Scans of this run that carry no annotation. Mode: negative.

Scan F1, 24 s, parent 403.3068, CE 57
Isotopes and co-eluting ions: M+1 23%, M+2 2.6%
	82.932=8584
	206.760=10000
	336.048=9790
	338.021=8716
	363.858=9082

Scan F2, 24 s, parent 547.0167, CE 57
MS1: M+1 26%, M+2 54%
	50.202=7290
	67.213=8027
	77.012=7710
	94.170=7349
	206.342=8291
	253.997=8750
	415.620=10000

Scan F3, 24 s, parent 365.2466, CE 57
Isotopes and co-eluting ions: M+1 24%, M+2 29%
	50.199=8164
	51.205=8828
	72.523=9141
	76.392=7583
	180.348=10000

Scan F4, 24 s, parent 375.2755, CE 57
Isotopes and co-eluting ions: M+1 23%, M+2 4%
	66.361=8320
	70.379=7744
	77.526=8208
	79.110=7373
	89.576=8901
	108.161=10000
	134.815=9463
	138.981=7544
	301.509=8809

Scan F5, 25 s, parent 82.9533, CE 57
	66.958=1292
	82.953=10000

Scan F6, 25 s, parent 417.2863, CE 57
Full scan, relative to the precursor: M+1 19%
	51.913=9521
	193.902=9077
	252.836=9185
	264.896=10000

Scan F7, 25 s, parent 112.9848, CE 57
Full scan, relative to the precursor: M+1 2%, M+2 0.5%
	68.995=10000

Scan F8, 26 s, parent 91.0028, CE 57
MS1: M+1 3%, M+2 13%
	56.718=10000
	56.907=8881
	76.788=8703
	80.021=8027

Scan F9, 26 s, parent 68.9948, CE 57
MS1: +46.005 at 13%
	55.384=392
	56.316=410
	61.117=411
	68.995=10000

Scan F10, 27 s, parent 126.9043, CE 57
	63.962=767
	79.956=10000
	80.964=5317
	126.904=5615

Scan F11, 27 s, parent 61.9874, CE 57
	57.924=63
	61.987=10000

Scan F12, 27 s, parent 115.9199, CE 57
	54.016=424
	69.954=365
	99.925=8135
	115.920=10000

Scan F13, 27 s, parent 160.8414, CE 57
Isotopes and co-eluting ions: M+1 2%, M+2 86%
	67.948=160
	79.957=414
	116.927=375
	160.841=10000

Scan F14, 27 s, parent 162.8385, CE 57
	118.992=367
	162.839=10000

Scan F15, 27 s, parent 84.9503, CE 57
	52.960=70
	68.955=1252
	84.950=10000

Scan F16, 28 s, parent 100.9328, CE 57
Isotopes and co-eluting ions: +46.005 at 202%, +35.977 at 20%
	78.951=2964
	100.932=10000

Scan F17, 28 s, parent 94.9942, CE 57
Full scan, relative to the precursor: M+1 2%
	65.137=855
	94.994=10000

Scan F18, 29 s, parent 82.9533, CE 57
	66.958=1262
	82.953=10000

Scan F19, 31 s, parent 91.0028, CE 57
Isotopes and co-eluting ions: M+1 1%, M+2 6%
	52.653=10000
	76.193=9619

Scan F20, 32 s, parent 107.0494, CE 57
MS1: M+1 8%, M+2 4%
	65.997=115
	107.049=10000

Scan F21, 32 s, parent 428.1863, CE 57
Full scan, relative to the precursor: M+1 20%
	130.086=2397
	200.038=3240
	227.139=3291
	428.186=10000

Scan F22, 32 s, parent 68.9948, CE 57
	51.363=259
	61.577=303
	68.995=10000

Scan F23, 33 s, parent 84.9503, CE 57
	52.960=75
	68.955=1257
	84.950=10000

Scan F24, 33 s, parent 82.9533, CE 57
	66.958=1273
	82.953=10000

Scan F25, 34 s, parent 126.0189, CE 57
	54.250=1504
	57.824=1447
	60.397=1257
	64.913=1426
	67.651=1377
	68.812=1409
	76.236=1273
	91.682=1445
	113.240=1505
	119.727=1616
	126.019=10000

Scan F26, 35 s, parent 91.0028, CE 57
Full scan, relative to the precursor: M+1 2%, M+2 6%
	53.059=7783
	65.073=7803
	75.982=10000
	81.936=6221
	89.021=7241

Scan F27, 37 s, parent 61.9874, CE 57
	61.987=10000

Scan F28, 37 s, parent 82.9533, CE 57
	66.958=1207
	82.953=10000

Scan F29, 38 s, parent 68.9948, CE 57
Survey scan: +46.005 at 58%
	68.995=10000

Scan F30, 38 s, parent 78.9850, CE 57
	63.962=10000
	78.985=813

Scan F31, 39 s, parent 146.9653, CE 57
	61.987=10000
	68.995=549
	87.924=1404
	102.948=2202
	103.920=403
	123.946=709

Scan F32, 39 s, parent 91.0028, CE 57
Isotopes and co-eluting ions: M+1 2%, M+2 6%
	88.293=10000
	89.469=8833

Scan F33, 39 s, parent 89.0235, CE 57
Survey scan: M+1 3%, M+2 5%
	57.847=1223
	89.023=10000

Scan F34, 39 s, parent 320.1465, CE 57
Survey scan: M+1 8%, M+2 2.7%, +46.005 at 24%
	58.053=626
	61.987=10000
	121.562=725
	302.163=718
	317.516=637

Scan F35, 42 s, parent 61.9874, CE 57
	61.987=10000

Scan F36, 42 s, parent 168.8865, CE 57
	61.987=1740
	122.893=10000

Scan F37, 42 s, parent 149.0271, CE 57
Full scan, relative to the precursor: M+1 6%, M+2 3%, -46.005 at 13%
	57.328=4734
	60.318=4575
	62.439=4460
	81.522=5547
	85.296=5215
	90.279=5347
	124.492=5537
	147.233=5732
	149.027=10000

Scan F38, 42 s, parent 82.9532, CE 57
	59.050=85
	65.777=102
	66.958=1256
	82.953=10000

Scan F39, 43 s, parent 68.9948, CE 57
	59.638=448
	66.604=424
	68.995=10000

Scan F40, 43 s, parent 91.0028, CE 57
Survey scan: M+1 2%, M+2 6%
	50.971=9463
	85.635=10000

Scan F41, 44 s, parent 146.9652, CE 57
	61.987=10000
	87.924=708
	102.948=1331
	117.016=493
	123.946=496

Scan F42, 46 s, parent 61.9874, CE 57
	61.987=10000

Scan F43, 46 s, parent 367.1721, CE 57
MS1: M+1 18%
	102.179=2449
	104.935=2451
	134.787=2937
	183.082=10000

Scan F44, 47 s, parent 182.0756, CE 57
	68.013=914
	80.926=853
	138.085=9072
	182.076=10000

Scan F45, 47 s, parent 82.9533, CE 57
	51.003=62
	66.958=1375
	82.953=10000

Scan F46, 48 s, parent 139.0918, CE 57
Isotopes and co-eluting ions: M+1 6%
	53.986=1348
	62.152=1296
	65.227=1338
	79.487=1304
	111.007=1925
	139.092=10000

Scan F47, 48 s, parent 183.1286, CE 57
	139.092=10000

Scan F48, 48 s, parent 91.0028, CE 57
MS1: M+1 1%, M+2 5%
	62.147=10000
	66.532=9077
	81.734=9463

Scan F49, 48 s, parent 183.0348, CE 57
	139.092=10000

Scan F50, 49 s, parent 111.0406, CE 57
	60.021=8240
	70.310=8322
	70.453=10000

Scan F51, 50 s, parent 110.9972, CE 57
	65.198=10000
	73.603=9542
	75.289=8290
	78.587=6872
	82.678=7481
	90.608=7487
	95.263=8134

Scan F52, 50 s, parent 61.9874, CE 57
	61.987=10000

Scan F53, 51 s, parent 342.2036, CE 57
	107.035=1010
	116.071=940
	129.102=1742
	134.047=10000
	296.081=840
	342.204=4197

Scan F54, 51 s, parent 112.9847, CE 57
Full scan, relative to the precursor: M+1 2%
	68.995=10000

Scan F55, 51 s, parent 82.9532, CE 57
	66.958=1203
	82.953=10000

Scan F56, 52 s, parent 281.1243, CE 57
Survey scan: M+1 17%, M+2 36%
	68.204=8228
	78.643=6567
	86.576=7192
	122.147=7607
	266.998=10000

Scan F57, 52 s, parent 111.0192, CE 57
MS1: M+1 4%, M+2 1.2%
	73.150=620
	111.019=10000

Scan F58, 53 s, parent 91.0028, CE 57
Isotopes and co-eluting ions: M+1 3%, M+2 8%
	54.437=9375
	62.833=8994
	62.965=8101
	70.555=9082
	86.617=10000

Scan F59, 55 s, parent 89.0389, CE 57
	52.379=3529
	63.472=3334
	71.013=10000
	77.655=3035
	87.008=4793

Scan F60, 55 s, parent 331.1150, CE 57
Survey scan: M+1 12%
	51.462=695
	55.422=730
	55.740=584
	64.304=583
	68.649=640
	82.284=632
	89.024=10000
	140.737=537
	236.597=690

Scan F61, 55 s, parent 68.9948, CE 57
	50.034=312
	52.011=258
	60.907=262
	68.995=10000

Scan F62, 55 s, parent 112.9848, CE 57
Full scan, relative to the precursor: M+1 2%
	68.995=10000

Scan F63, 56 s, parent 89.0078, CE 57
	67.094=5206
	71.013=10000
	71.881=4297
	87.008=6072

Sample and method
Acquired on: Thermo Q Exactive HF hybrid Orbitrap
Dose: 20 µM
Medium: Brain Heart Infusion
Run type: medium control
Treatment: Tolterodinetartrate
Material: bacterial growth medium
Run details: sample source: bacterial growth media
Study: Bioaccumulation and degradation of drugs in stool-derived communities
